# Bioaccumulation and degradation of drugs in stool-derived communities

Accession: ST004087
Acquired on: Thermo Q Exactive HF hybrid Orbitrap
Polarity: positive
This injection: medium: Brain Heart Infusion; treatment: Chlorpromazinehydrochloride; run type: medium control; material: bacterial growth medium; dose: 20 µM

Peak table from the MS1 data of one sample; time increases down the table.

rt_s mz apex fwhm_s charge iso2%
176 361.2081 9.4e5 2 - -
176 436.2404 8.5e5 2 - -
176 435.1727 7.3e5 2 - -
176 389.1667 6.2e5 3 - -
176 322.1802 5.3e5 2 - -
176 390.9205 4.9e5 2 - -
176 143.6075 4.3e5 2 - -
176 382.2129 4.2e5 2 - -
176 342.1773 4.1e5 2 - -
176 445.2761 4.0e5 4 - -
176 364.0655 3.6e6 2 - -
176 234.1085 3.6e6 4 - -
176 476.1992 3.6e6 2 1 -
176 589.3101 1.4e6 2 2 -
176 95.0608 1.3e6 2 - -
176 361.2198 1.2e6 2 - -
176 83.0608 1.1e6 2 - -
176 404.2505 1.1e6 3 - -
176 251.1917 8.3e5 2 - -
176 93.0451 8.0e5 2 - -
176 440.2386 7.3e5 2 - -
176 290.2075 7.3e5 3 - -
176 152.0568 7.0e5 2 - -
176 427.2300 6.4e5 3 - -
176 400.7192 6.2e5 2 - -
176 272.1900 5.8e5 4 - -
176 666.9971 5.0e5 2 - -
176 395.2041 4.6e5 3 - -
176 404.2339 3.7e5 4 - -
177 272.1719 4.3e6 4 1 -
177 157.0744 3.3e6 2 - -
177 446.2609 3.2e6 2 1 -
177 257.1973 2.3e6 2 - -
177 675.2834 2.1e6 2 1 -
177 260.1720 1.3e6 2 - -
177 414.2466 1.2e6 2 - -
177 261.1194 1.2e6 2 - -
177 695.6732 1.1e6 2 3 -
177 193.0819 1.0e6 2 - -
177 597.3065 4.4e5 4 - -
177 232.1656 4.0e5 4 - -
177 343.2092 3.6e5 2 - -
177 675.3302 1.5e6 2 - -
177 252.1344 1.4e6 2 - -
177 181.1566 1.0e6 2 - -
177 175.7701 8.6e5 2 - -
177 574.8065 8.0e5 2 - -
177 265.2390 7.1e5 3 - -
177 174.4714 7.1e5 2 - -
177 517.2732 6.7e5 4 - -
177 158.0925 3.2e6 2 - -
177 457.2771 2.3e6 3 1 -
177 336.1402 1.6e6 3 - -
177 400.2305 1.6e6 2 - -
177 582.3017 1.3e6 2 2 -
177 112.0872 1.0e6 4 - -
177 315.7131 9.8e5 2 - -
177 174.1350 9.1e5 2 - -
177 113.0712 7.2e5 3 - -
177 329.1933 6.6e5 4 - -
177 462.2551 4.8e5 2 - -
177 335.1563 4.1e5 4 - -
177 531.2900 4.1e5 4 - -
177 111.0556 3.7e5 3 - -
177 345.2134 3.4e5 3 - -
178 138.1365 3.5e6 2 - -
178 263.0874 2.2e6 2 - -
178 360.2241 1.7e6 4 - -
178 322.7081 1.3e6 3 - -
178 611.3043 1.3e6 2 - -
178 112.0759 1.2e6 2 - -
178 315.2028 1.1e6 4 - -
178 131.0835 1.0e6 2 - -
178 92.1313 9.4e5 2 - -
178 438.7363 8.6e5 3 - -
178 408.2342 8.5e5 5 - -
178 258.1871 8.5e5 3 - -
178 241.1295 7.9e5 2 - -
178 431.2609 7.2e5 3 - -
178 440.2139 6.3e5 2 - -
178 495.3125 5.0e5 3 - -
178 396.2367 3.3e6 2 2 -
178 372.2242 2.9e6 2 - -
178 317.1931 2.2e6 3 - -
178 577.2469 2.1e6 2 - -
178 293.2183 2.1e6 2 - -
178 147.6140 1.4e6 2 - -
178 146.6140 1.3e6 2 - -
178 313.1871 1.3e6 2 - -
178 101.1076 1.2e6 2 - -
178 191.0663 1.1e6 2 - -
178 301.1872 1.1e6 2 - -
178 669.3521 8.1e5 3 2 -
178 102.0916 8.0e5 3 - -
178 475.2874 7.5e5 5 - -
178 371.6632 7.0e5 2 - -
178 459.2673 6.3e5 4 - -
178 405.2343 5.1e5 2 - -
178 503.2817 4.4e5 6 - -
179 430.2411 4.1e6 2 1 -
179 257.2336 3.3e6 3 - -
179 490.2146 2.7e6 3 1 -
179 247.6580 2.4e6 4 - -
179 70.0656 1.8e6 4 - -
179 347.2042 1.3e6 3 - -
179 390.2348 7.0e5 3 - -
179 402.2346 6.1e5 3 - -
179 99.0920 4.0e5 3 - -
179 289.1871 3.1e6 2 - -
179 494.3088 2.7e6 3 - -
179 391.2011 1.8e6 3 - -
179 533.2750 1.0e6 2 - -
179 257.1791 9.8e5 3 - -
179 231.6227 9.3e5 2 - -
179 411.2171 6.6e5 2 - -
179 477.7510 6.3e5 2 2 -
179 219.1471 5.5e5 2 - -
179 649.3534 3.8e5 2 - -
179 391.1460 2.3e6 2 - -
179 257.1245 2.2e6 4 - -
179 285.1194 1.5e6 3 - -
179 260.0530 1.1e6 2 - -
179 447.2569 1.1e6 4 - -
179 493.1781 7.8e5 2 - -
179 425.2623 4.8e5 2 - -
179 120.6073 3.8e5 3 - -
179 127.0868 3.8e5 7 - -
179 239.6480 3.5e5 2 - -
180 321.1406 3.4e6 2 1 -
180 319.1977 2.4e6 2 1 -
180 375.1989 1.7e6 2 - -
180 262.1035 1.6e6 3 - -
180 222.6557 1.6e6 4 - -
180 522.7648 1.4e6 2 2 -
180 219.1340 1.4e6 2 - -
180 657.3280 1.1e6 2 2 -
180 314.1462 1.1e6 3 - -
180 558.3246 1.0e6 2 - -
180 695.3420 9.0e5 2 - -
180 534.2520 7.7e5 2 - -
180 249.0717 7.4e5 2 - -
180 64.0327 6.0e5 2 - -
180 439.9238 5.8e5 2 - -
180 461.2719 5.5e5 2 - -
180 353.1751 5.4e5 2 - -
180 549.2472 5.4e5 2 - -
180 458.2365 5.2e5 2 - -
180 267.1565 5.0e5 2 - -
180 437.2469 4.1e5 2 - -
180 340.1981 4.1e5 3 - -
180 474.2562 4.0e5 2 - -
180 344.7219 3.9e5 2 - -
180 318.1773 3.9e5 2 - -
180 633.3453 3.8e5 3 - -
180 347.1928 3.6e6 2 1 -
180 208.6527 3.3e6 3 2 -
180 213.0983 2.8e6 4 - -
180 319.1613 2.0e6 3 - -
180 318.1297 1.7e6 3 - -
180 473.2720 1.4e6 2 - -
180 416.2981 1.3e6 4 1 -
180 221.0768 1.2e6 2 - -
180 662.3178 1.1e6 2 2 -
180 416.2255 1.1e6 2 - -
180 489.2665 1.1e6 3 1 -
180 578.7960 9.8e5 2 2 -
180 225.6448 6.0e5 3 - -
180 406.1575 5.8e5 3 - -
180 418.2297 5.1e5 3 - -
180 287.1484 4.7e5 2 - -
180 80.0499 4.5e5 7 - -
180 384.2064 4.5e5 2 - -
180 448.2403 4.3e5 3 - -
180 436.7268 3.6e5 3 - -
180 62.0395 3.4e5 2 - -
181 266.1788 3.1e6 2 2 -
181 333.1884 2.3e6 2 1 -
181 251.1665 2.1e6 3 2 -
181 388.2919 1.9e6 4 1 -
181 194.6497 1.6e6 4 - -
181 294.1482 1.5e6 3 - -
181 523.7533 1.4e6 3 2 -
181 230.1682 8.8e5 3 - -
181 244.1716 7.1e5 3 - -
181 349.2078 6.7e5 2 - -
181 322.1544 6.0e5 3 - -
181 291.1739 5.9e5 2 - -
181 287.2441 5.2e5 3 - -
181 376.1462 5.1e5 3 - -
181 226.0824 5.1e5 6 - -
181 445.3136 4.8e5 4 - -
181 405.7452 3.6e5 2 - -
181 377.1305 4.0e6 2 1 -
181 270.1198 3.1e6 3 1 -
181 338.5130 1.8e6 3 3 -
181 361.1831 1.6e6 3 1 -
181 118.0653 1.6e6 30 - -
181 467.7411 1.2e6 3 2 -
181 346.2087 1.1e6 4 - -
181 163.1078 1.0e6 3 - -
